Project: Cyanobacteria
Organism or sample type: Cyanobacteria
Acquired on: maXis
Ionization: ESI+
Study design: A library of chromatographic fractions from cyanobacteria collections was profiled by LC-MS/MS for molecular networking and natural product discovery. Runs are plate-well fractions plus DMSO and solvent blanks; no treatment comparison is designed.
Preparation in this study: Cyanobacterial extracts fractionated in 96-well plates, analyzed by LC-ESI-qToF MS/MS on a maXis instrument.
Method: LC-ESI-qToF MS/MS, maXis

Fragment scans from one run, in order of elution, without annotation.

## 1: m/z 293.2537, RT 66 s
160.134 999
273.219 277
274.223 144
232.137 133
161.138 131
275.283 119
257.119 117
280.055 107
166.044 105
291.197 103
87.979 97
124.115 97
137.097 93
158.118 93
142.120 91
160.158 91
162.138 91
214.161 89

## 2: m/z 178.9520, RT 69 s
101.003 999
146.004 207
147.007 151
116.005 88
140.007 82
109.991 76
137.002 72
135.967 71
101.062 68
84.033 65
106.998 62
107.996 62
118.940 62
137.998 61
158.958 61
162.971 60
176.959 58
98.936 56

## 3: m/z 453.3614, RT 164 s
210.145 999
182.154 829
263.087 587
209.164 490
226.191 454
413.259 424
297.010 381
451.212 357
377.123 351
135.082 333
235.092 309
313.210 309
420.231 309
283.158 303
336.076 303
451.267 291
123.080 285
138.107 285

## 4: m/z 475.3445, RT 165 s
263.125 999
281.136 839
473.233 671
279.119 542
401.124 496
173.002 488
472.753 480
170.119 465
280.127 450
192.074 427
255.133 404
161.100 396
169.100 396
317.093 396
219.104 389
266.065 389
223.131 374
279.152 374

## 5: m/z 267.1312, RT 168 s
265.143 999
193.081 802
231.136 802
191.101 629
162.076 503
249.109 503
187.079 480
207.064 480
221.170 472
175.075 464
163.033 456
265.113 448
120.012 440
95.086 432
152.046 432
167.071 417
203.148 417
218.071 409

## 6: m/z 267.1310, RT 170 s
265.140 999
209.081 780
249.143 780
233.114 770
159.115 713
191.074 628
265.103 609
116.017 580
253.084 561
123.081 552
222.083 552
243.908 552
247.131 552
206.969 542
120.041 513
152.081 513
220.097 513
119.089 504

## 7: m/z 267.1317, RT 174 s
209.078 999
265.139 933
233.113 781
247.136 503
249.148 468
193.086 424
187.109 325
235.091 306
205.124 253
264.130 240
249.110 237
191.072 234
174.055 231
265.100 225
133.103 209
165.092 203
234.119 203
207.049 190

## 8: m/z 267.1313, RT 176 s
247.131 999
233.114 954
265.142 811
191.069 668
205.122 577
119.087 565
189.082 526
201.130 526
160.141 519
237.115 487
163.071 461
265.315 409
94.053 389
229.119 389
145.104 363
174.054 363
205.086 357
128.051 350

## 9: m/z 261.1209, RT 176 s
233.116 999
259.124 978
183.096 915
145.109 655
188.079 655
219.106 655
201.077 635
137.058 603
192.083 583
110.980 572
119.087 562
164.020 562
176.051 562
193.093 562
110.013 551
259.192 541
121.091 530
194.050 530

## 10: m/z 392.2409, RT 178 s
374.213 999
375.218 376
224.113 350
373.198 297
390.213 252
149.022 218
361.184 204
179.111 199
357.162 197
97.064 194
389.188 192
225.112 184
390.096 177
264.142 175
374.152 175
285.204 172
342.187 172
271.018 170

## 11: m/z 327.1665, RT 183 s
247.128 999
325.197 789
149.026 752
249.150 703
271.165 703
311.139 666
173.111 641
121.063 629
145.066 629
213.071 629
119.085 604
135.082 604
194.103 604
269.157 604
132.039 579
167.093 579
214.075 579
254.082 579

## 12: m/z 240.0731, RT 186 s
222.111 999
180.985 558
179.109 432
195.136 378
162.973 364
106.075 349
154.980 310
187.116 301
165.021 291
148.071 281
210.075 281
133.099 277
165.135 277
212.047 277
97.066 272
189.164 267
194.081 267
238.094 262

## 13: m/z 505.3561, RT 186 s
221.052 999
260.173 983
503.302 983
303.117 918
365.202 918
161.041 886
187.032 854
281.147 854
173.080 838
195.025 838
119.087 822
261.044 822
233.118 806
319.194 806
163.116 790
235.146 773
341.162 773
203.091 757

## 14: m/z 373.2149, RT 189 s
358.220 999
371.184 328
274.158 126
291.200 114
91.054 101
202.102 99
94.060 98
295.150 93
229.109 90
135.081 88
165.051 87
195.122 87
371.251 87
115.054 85
130.068 84
114.038 80
153.098 80
250.132 80

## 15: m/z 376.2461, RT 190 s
358.219 999
359.222 225
360.223 106
274.160 63
326.192 49
374.251 46
131.087 45
91.055 42
109.064 40

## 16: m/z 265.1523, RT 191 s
245.153 999
263.162 838
249.183 676
148.119 623
263.056 592
247.166 576
175.110 546
164.079 476
246.165 461
159.048 453
207.036 446
133.101 438
225.046 438
247.136 438
248.175 423
232.094 415
237.149 415
263.124 407

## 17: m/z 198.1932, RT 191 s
125.061 999
181.122 988
135.115 845
142.126 713
162.974 647
177.103 615
106.929 582
160.096 571
157.074 549
179.111 549
176.971 538
135.135 527
169.069 527
196.166 516
163.116 505
142.086 494
143.053 494
148.939 483

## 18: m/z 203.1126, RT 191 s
132.053 999
119.083 902
147.079 784
175.081 677
165.072 634
153.066 591
103.055 548
171.080 548
174.137 548
139.110 537
145.102 537
181.072 526
201.128 516
151.010 494
183.117 494
155.085 483
177.976 483
109.062 472

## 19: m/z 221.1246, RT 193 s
207.032 999
191.002 519
209.010 356
203.105 227
192.005 157
134.956 127
196.975 125
180.978 119
159.115 115
208.028 103
203.142 101
150.947 100
204.119 98
129.070 91
201.091 82
103.053 79
107.125 78
161.954 78

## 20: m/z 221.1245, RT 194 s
207.032 999
191.001 572
209.011 498
189.021 105
191.998 102
210.010 102
208.031 97
162.973 92
133.016 71
134.987 70
105.068 67
163.979 67
170.118 67
175.149 67
98.977 66
128.069 65
172.065 65
133.104 64

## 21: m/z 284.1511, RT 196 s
238.095 999
143.060 860
210.100 743
211.147 293
240.111 271
143.145 188
239.100 188
114.092 177
263.958 177
194.153 168
224.117 168
99.064 165
209.150 165
211.107 165
180.980 162
186.007 151
207.155 148
221.196 148

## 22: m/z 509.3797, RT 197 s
382.257 999
144.100 640
494.347 609
101.115 593
351.095 593
113.065 476
385.253 460
175.154 453
157.086 445
255.117 445
283.178 429
447.156 421
146.118 414
219.088 414
383.260 414
209.052 406
363.216 406
341.077 398

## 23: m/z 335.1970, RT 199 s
243.140 999
189.084 955
147.118 944
333.206 813
333.150 703
152.049 670
95.053 626
123.116 615
264.120 615
125.139 582
142.081 582
273.129 582
317.174 582
249.104 571
289.174 571
145.103 549
192.146 549
305.155 549

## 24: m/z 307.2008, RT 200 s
305.172 999
247.129 396
305.211 382
123.085 285
109.063 282
173.092 252
233.150 249
119.089 241
267.101 208
287.163 208
273.153 202
290.189 183
113.059 180
178.131 180
197.126 180
136.082 177
173.133 177
154.993 174

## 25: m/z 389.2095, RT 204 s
191.067 999
231.099 761
343.151 723
245.116 420
285.147 259
325.140 226
344.156 158
232.100 140
205.082 135
387.180 130
199.070 128
151.039 119
187.074 113
355.189 111
387.229 106
283.129 105
371.181 91
175.073 87

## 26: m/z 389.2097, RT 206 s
231.100 999
191.067 799
245.116 749
343.150 731
285.145 380
205.083 262
325.141 249
344.156 239
232.102 175
192.071 170
387.181 147
199.071 142
158.068 137
179.066 120
151.036 112
175.072 103
155.086 95
355.184 91

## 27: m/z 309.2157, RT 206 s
307.190 999
123.078 359
271.177 267
174.134 262
182.125 257
183.065 257
263.193 252
199.143 247
161.131 238
167.087 238
173.101 233
178.093 228
213.051 223
289.178 223
107.084 218
290.909 218
292.208 218
303.174 218

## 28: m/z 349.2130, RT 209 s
347.183 999
331.191 377
161.095 324
153.092 310
332.196 298
211.110 281
237.112 238
173.092 236
129.068 231
147.120 231
219.137 229
135.078 227
315.192 222
167.083 217
149.098 210
164.084 195
273.147 195
207.096 193

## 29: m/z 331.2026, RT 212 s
313.179 999
329.174 653
285.181 560
109.064 513
315.193 513
207.107 486
231.137 463
314.184 463
135.079 455
257.158 455
161.094 431
169.097 420
173.094 369
173.133 369
181.100 354
259.140 354
183.119 350
213.125 346

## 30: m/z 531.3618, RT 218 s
406.221 999
419.243 272
263.164 265
207.104 224
238.054 224
100.113 220
91.058 217
127.071 217
419.288 213
427.230 185
290.211 178
291.129 171
529.263 171
213.080 168
281.169 168
199.204 164
262.148 164
302.906 164

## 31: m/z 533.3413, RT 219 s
406.220 999
407.224 283
313.117 180
229.076 153
292.186 139
263.160 125
315.143 125
531.328 120
280.085 106
367.968 99
430.676 96
279.192 91
281.189 91
303.157 91
189.158 89
449.288 89
217.140 87
367.117 87

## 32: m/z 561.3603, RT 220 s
303.152 999
281.169 160
304.155 156
323.162 124
207.098 113
229.080 105
285.141 103
417.188 93
321.206 83
170.084 74
287.130 68
428.276 63
331.088 62
179.076 59
328.162 59
434.131 59
216.106 58
319.176 58

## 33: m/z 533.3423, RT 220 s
406.220 999
407.223 236
229.073 87
297.137 86
531.296 84
249.143 68
281.177 57
408.220 54
217.134 53
419.243 50
211.062 49
292.191 49
315.147 49
404.210 49
265.159 45
225.219 44
393.247 41
513.741 41

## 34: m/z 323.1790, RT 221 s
321.110 999
277.210 942
321.201 942
143.086 913
199.109 828
139.115 813
169.108 813
274.222 785
177.132 756
223.169 742
111.003 713
305.154 713
95.088 699
284.039 699
277.248 685
187.035 671
121.100 656
205.121 642

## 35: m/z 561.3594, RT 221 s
303.156 999
281.170 242
304.158 204
285.139 203
229.080 182
233.063 120
286.148 117
230.076 111
218.123 96
217.084 95
323.164 91
277.219 88
559.220 82
131.014 78
204.122 73
298.177 72
353.198 70
159.118 69

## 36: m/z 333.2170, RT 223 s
331.188 999
315.195 163
235.130 148
271.165 113
189.126 97
255.174 89
135.079 86
299.204 85
161.131 83
293.048 80
317.210 75
145.061 73
313.177 72
177.126 71
267.173 66
234.159 64
131.086 62
133.101 62

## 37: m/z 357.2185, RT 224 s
281.172 999
207.098 388
282.173 178
105.070 85
208.111 63
341.202 59
289.109 54
169.097 53
282.124 53
225.034 50
327.197 50
237.131 48
146.132 46
189.134 46
247.129 46
131.087 46
221.129 46
355.190 46

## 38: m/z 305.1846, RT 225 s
204.111 999
229.082 263
245.114 193
267.176 120
163.071 97
205.114 95
101.041 93
303.119 78
286.199 73
288.166 72
303.166 67
285.141 64
217.080 63
218.128 63
303.191 62
259.131 61
167.068 56
261.146 56

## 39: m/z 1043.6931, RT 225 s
533.319 999
534.324 393
406.220 113
535.321 46
407.225 31

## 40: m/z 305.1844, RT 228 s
204.112 999
245.115 507
205.116 122
236.102 101
164.080 89
163.073 75
303.201 73
121.023 72
246.116 71
203.105 70
264.196 68
285.189 67
107.047 62
259.132 56
179.063 53
131.086 51
287.159 50
173.088 45

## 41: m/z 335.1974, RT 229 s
333.204 999
317.211 562
109.104 510
107.085 505
255.171 448
117.067 421
235.127 390
181.104 385
131.083 380
185.132 380
333.160 380
197.095 375
273.102 328
197.130 323
271.238 323
316.205 323
156.095 291
143.089 276

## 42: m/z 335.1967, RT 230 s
333.211 999
315.199 978
256.169 882
297.189 703
121.063 599
183.116 586
263.164 572
133.102 544
317.211 537
159.075 530
163.109 530
287.207 530
145.102 510
187.112 482
255.175 475
217.119 413
95.088 406
231.138 406

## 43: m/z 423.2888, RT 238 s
237.178 999
357.211 779
209.083 682
329.765 670
163.073 621
172.032 621
212.094 621
269.134 621
354.104 609
258.130 597
380.193 585
276.878 573
225.255 560
377.222 560
195.114 548
314.148 548
370.159 548
201.040 536

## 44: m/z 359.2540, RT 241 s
357.206 999
233.150 259
131.088 254
325.224 178
321.185 176
277.176 157
145.090 151
155.102 151
203.125 151
299.097 146
231.136 143
292.231 143
215.148 138
348.100 138
213.133 135
299.064 135
138.097 132
288.180 132

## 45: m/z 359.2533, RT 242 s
357.203 999
159.079 317
174.097 262
319.099 262
195.118 259
121.067 229
279.204 204
285.114 194
313.185 191
357.137 191
146.103 184
109.068 181
121.111 178
170.121 178
218.065 178
323.213 178
107.051 175
107.853 171

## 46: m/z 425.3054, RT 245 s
211.095 999
423.270 734
352.813 484
353.210 484
283.141 476
345.117 476
285.070 461
365.202 445
275.053 437
339.210 437
235.140 429
207.101 422
210.096 422
148.080 406
149.065 406
160.086 398
357.177 382
208.104 375

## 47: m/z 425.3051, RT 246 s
211.093 999
423.266 563
175.075 536
288.920 357
385.109 357
407.245 321
237.177 315
405.211 300
193.090 289
195.100 268
212.099 258
310.076 258
377.160 258
382.240 252
423.166 252
331.111 242
182.125 237
259.141 237

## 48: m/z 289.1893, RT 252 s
273.183 999
105.071 513
273.214 430
140.106 409
169.102 409
160.125 402
177.151 402
191.104 395
287.069 395
287.238 395
136.987 388
159.121 381
213.156 381
134.987 361
189.121 354
249.041 354
230.733 347
235.201 340

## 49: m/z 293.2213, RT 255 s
160.132 999
291.194 469
237.159 465
273.183 374
275.201 341
195.137 329
274.187 314
179.106 291
255.174 267
273.212 252
231.181 240
175.111 225
277.219 210
144.097 181
234.064 181
133.103 178
142.126 178
248.122 178

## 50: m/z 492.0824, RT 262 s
157.079 999
140.052 871
490.064 731
154.018 309
309.989 172
157.019 170
156.017 148
413.259 148
141.056 142
307.998 125
287.137 112
158.011 110
155.021 108
335.995 104
364.705 102
96.901 100
135.010 100
154.046 100

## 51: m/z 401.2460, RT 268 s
399.214 999
315.188 369
285.144 291
191.074 276
241.141 265
273.124 265
225.136 260
272.141 260
298.902 260
134.998 255
185.097 255
367.282 255
261.932 250
269.108 250
283.202 244
145.071 239
133.980 234
179.101 234

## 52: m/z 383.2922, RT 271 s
381.262 999
283.100 861
284.099 718
381.206 542
315.178 424
363.147 405
198.058 366
342.150 352
186.948 346
135.008 339
158.002 339
119.085 326
205.085 326
105.069 320
177.088 320
307.189 320
381.385 320
215.113 313

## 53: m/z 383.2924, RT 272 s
309.203 999
381.260 822
283.100 815
307.180 532
231.108 401
273.090 388
323.176 381
381.197 375
305.148 355
307.266 355
165.963 342
184.126 342
243.778 342
135.102 335
241.081 335
107.085 329
183.177 329
311.160 329

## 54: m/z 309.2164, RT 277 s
121.061 999
194.130 528
223.130 356
291.192 315
235.129 244
292.197 177
151.077 153
205.084 147
307.183 144
122.066 132
263.165 115
264.204 111
249.144 107
149.091 103
212.137 101
211.127 99
209.116 95
195.134 93

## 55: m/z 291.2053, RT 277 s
160.134 999
289.181 486
273.211 272
273.182 227
289.125 227
204.082 208
161.138 195
178.138 188
135.077 178
136.975 178
249.158 172
274.219 172
159.116 162
253.201 162
143.069 156
263.196 156
211.205 152
271.103 152

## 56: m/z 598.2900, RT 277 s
309.203 999
310.207 207
313.173 205
121.060 137
360.235 129
291.195 115
325.168 55
263.080 54
373.306 44
210.139 43
291.286 41
311.211 41
114.040 40
568.753 39
307.192 38
236.127 38
166.093 37
415.138 36

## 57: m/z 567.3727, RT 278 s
353.157 999
211.093 854
354.159 290
183.061 205
565.237 199
222.142 165
313.267 165
564.350 154
431.247 145
341.137 142
351.192 142
165.090 139
252.201 139
466.294 134
393.291 128
140.072 125
352.887 125
328.364 122

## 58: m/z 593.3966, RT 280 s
309.204 999
310.207 178
235.130 165
325.167 62
236.133 43
343.177 35
194.130 32

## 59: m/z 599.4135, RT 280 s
310.207 999
309.204 856
313.173 819
235.130 253
236.131 208
311.207 196
291.187 187
292.194 136
314.180 100
194.133 98
331.190 93
312.209 83
264.179 64
311.162 63
541.323 63
360.227 62
333.243 54
495.304 53

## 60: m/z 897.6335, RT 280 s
325.167 999
611.381 883
257.104 795
307.158 670
239.095 578
275.115 551
343.178 453
507.297 397
439.235 395
612.384 331
331.183 199
344.185 168
240.099 157
617.405 151
440.237 114
495.299 100
258.107 98
326.168 97
